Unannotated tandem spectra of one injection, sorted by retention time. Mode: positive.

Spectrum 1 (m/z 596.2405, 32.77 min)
(239.1611 100),
(339.9749 60),
(578.5818 12),
(540.4113 12),
(579.4230 8),
(311.2935 7),
(539.2950 7),
(577.7606 6)

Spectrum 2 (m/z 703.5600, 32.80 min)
(184.0045 100),
(185.0020 29),
(685.5485 20),
(186.0043 12)

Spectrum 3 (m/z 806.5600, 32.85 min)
(184.0183 100),
(607.5637 79),
(788.5519 21),
(184.9772 19),
(621.6427 18),
(606.5675 17),
(605.5861 10),
(185.9671 5)

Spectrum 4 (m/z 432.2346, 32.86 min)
(312.2952 100),
(98.9834 46),
(311.2923 29),
(313.2985 25),
(166.0928 19),
(165.0900 16),
(167.0691 14),
(362.0226 8),
(210.9476 6),
(167.0949 6),
(414.0749 5),
(168.0706 4),
(364.9337 4)

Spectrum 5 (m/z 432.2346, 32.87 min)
(312.2924 100),
(415.2352 62),
(414.3581 32),
(311.2766 27),
(413.4026 21),
(167.0497 16),
(376.2475 16),
(166.0523 14),
(403.3568 14),
(320.8875 14),
(322.9013 13),
(313.2912 13),
(344.0082 13),
(165.0514 10),
(375.2490 9),
(207.0756 7),
(343.0359 7),
(404.3924 5),
(318.8279 5),
(396.3349 4),
(397.3435 4),
(361.1233 4)

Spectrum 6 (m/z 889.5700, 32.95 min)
(629.5573 100),
(871.6031 31),
(628.6780 16),
(505.2906 14),
(283.0425 13),
(627.6132 13),
(607.6132 9),
(872.5715 7),
(605.3922 5),
(647.6401 5)

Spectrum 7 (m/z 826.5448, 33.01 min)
(184.0720 100),
(341.3022 22),
(222.0121 17),
(627.5294 16),
(643.4640 11),
(102.0542 7),
(95.0849 5),
(605.5463 5),
(146.9805 5),
(185.0756 4),
(120.9651 4)

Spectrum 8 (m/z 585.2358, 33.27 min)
(473.2781 100),
(417.2154 52),
(361.1537 12),
(529.3402 10),
(267.1131 5),
(109.1005 5),
(95.0850 4),
(340.0017 4)

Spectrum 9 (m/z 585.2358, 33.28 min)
(529.3387 100),
(568.2133 44),
(211.1294 11),
(473.3083 9),
(567.5596 9),
(339.9703 8)

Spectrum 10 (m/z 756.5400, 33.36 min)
(183.9696 100),
(184.9693 30),
(185.9883 13),
(615.4966 6)

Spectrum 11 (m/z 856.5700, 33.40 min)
(184.0025 100),
(184.9955 20),
(657.6729 11),
(838.6075 8),
(671.5541 6),
(769.5386 5),
(185.9708 5)

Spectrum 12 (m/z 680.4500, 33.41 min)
(184.0720 100),
(550.3121 83),
(606.3740 58),
(185.0755 26),
(494.2494 23),
(549.3086 18),
(662.4355 14),
(186.0766 11),
(496.2655 9),
(493.2463 9),
(605.3717 6),
(495.2641 4)

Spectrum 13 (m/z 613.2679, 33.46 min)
(596.1802 100),
(239.1690 41),
(339.9748 14)

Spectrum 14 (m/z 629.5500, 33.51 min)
(341.2905 100),
(342.2692 44),
(629.5532 40),
(345.2565 24),
(343.2738 22),
(271.2009 10),
(611.5278 6),
(289.2163 6),
(267.2350 5),
(573.4406 5)

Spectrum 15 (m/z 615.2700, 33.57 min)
(598.2375 100),
(239.1826 27),
(597.4020 14),
(342.0326 8),
(240.2509 8),
(241.2016 8),
(341.2012 6),
(340.1055 4)

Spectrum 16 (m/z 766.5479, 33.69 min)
(184.0044 100),
(625.5252 75),
(679.4531 55),
(749.5026 29),
(748.5585 27),
(403.2567 16),
(706.5748 12),
(375.2482 10),
(364.3134 8),
(583.4271 5),
(766.5538 5),
(185.0568 4),
(623.4249 4),
(707.5310 4)

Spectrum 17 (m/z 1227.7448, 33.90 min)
(1209.7207 100),
(1006.6706 62),
(1024.8102 46),
(844.6353 27),
(1042.5964 21),
(986.6339 20),
(366.1857 19),
(1065.8080 17),
(538.7454 17),
(1098.5028 16),
(873.6473 15),
(1164.8599 15),
(520.4910 12),
(750.5928 12),
(900.7814 12),
(749.5046 10),
(862.6656 10),
(1154.7007 10),
(682.4174 9),
(874.4754 9),
(694.0778 8),
(930.4870 8)

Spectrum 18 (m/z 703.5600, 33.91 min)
(184.0291 100),
(185.0645 31),
(685.6516 20),
(186.0751 11)

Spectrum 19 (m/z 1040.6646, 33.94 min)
(1022.6956 100),
(536.5962 16),
(860.6349 10),
(1040.6754 7),
(878.6742 5),
(698.7131 4)

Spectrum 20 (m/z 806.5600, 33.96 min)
(183.9948 100),
(607.5581 33),
(788.4760 10),
(606.5655 8),
(184.9871 7),
(665.5370 7),
(621.5663 6),
(605.5450 5)

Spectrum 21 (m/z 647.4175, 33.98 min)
(591.3553 100),
(535.2930 76),
(647.4172 64),
(479.2309 11)

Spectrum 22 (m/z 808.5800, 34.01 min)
(183.9762 100),
(790.5671 96),
(650.4602 28),
(482.3331 27),
(649.4504 15),
(621.4244 8),
(537.3545 8),
(667.5187 7),
(184.9607 6),
(623.5418 6),
(666.4269 5),
(791.5659 5),
(678.4578 4)

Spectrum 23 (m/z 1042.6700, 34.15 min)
(1024.7460 100),
(1042.6804 12),
(862.6187 11),
(538.5480 9),
(537.6213 6),
(536.5690 5),
(555.6165 5),
(1004.9377 4)

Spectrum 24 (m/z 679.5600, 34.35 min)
(623.4109 100),
(184.0161 73),
(661.4502 45),
(185.0225 18),
(567.3457 15),
(595.4028 9),
(186.0257 5)

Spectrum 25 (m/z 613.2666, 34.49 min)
(596.1896 100),
(239.1700 41),
(339.9831 16)

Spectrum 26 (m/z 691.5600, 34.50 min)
(184.0719 100),
(185.0755 27),
(186.0762 12)

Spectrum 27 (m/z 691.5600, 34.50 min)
(184.0282 100),
(185.0275 35),
(673.5578 23),
(186.0176 15)

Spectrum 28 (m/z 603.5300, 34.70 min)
(265.2104 100),
(341.2995 54),
(319.2266 32),
(321.2538 28),
(263.2210 28),
(529.5498 22),
(247.2708 20),
(585.5588 17),
(547.5197 16),
(267.3063 13),
(586.3638 11),
(339.3071 10),
(245.2489 10),
(135.1266 8),
(149.0835 8),
(163.1187 7),
(266.2132 6),
(177.1210 6),
(151.1356 5),
(347.3005 5),
(137.0956 5),
(313.3784 5)

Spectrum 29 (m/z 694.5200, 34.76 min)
(184.0719 100),
(185.0755 28),
(186.0762 13)

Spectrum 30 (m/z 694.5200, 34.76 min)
(184.0014 100),
(184.9869 35),
(185.9877 15),
(337.2708 14),
(638.3953 10),
(336.1804 7),
(676.5446 6),
(570.4799 5)

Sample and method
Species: Homo sapiens
Instrument: LTQ Orbitrap Velos
Preparation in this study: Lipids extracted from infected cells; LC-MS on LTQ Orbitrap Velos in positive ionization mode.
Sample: treatment: icSARS-CoV delta ORF6 mutant infection; method: lipidomics, positive ionization, LTQ Orbitrap Velos; material: cells; time: 24 h post-infection; dose: MOI 5; strain: 2B4
Dataset: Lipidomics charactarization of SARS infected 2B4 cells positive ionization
